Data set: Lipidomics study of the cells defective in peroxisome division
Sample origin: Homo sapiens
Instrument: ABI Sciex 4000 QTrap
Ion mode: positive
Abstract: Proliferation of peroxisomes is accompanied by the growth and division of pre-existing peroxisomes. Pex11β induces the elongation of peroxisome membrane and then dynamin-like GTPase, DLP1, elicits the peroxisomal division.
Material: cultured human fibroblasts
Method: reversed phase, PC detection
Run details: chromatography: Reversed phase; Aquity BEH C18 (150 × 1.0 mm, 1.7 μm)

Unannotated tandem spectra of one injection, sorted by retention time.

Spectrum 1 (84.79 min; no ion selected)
#m/e | Relative intensity
1034.7 | 100

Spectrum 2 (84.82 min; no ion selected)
#m/e | Relative intensity
875.1 | 100

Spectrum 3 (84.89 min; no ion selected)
#m/e | Relative intensity
482.7 | 100

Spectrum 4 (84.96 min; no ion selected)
#m/e | Relative intensity
1055.5 | 100
901.4 | 100

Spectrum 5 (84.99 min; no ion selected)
#m/e | Relative intensity
979.0 | 100

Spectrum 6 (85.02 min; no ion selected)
#m/e | Relative intensity
583.0 | 100

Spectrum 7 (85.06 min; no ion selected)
#m/e | Relative intensity
901.3 | 100

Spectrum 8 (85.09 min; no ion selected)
#m/e | Relative intensity
1051.0 | 100

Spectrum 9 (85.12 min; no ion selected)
#m/e | Relative intensity
1041.0 | 100
638.8 | 100
622.8 | 100

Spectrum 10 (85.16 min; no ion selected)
#m/e | Relative intensity
900.5 | 100
894.3 | 100
876.2 | 100

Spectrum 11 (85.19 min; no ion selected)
#m/e | Relative intensity
1025.1 | 50
876.5 | 100
875.3 | 50

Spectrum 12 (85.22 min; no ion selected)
#m/e | Relative intensity
1038.2 | 50
903.2 | 100
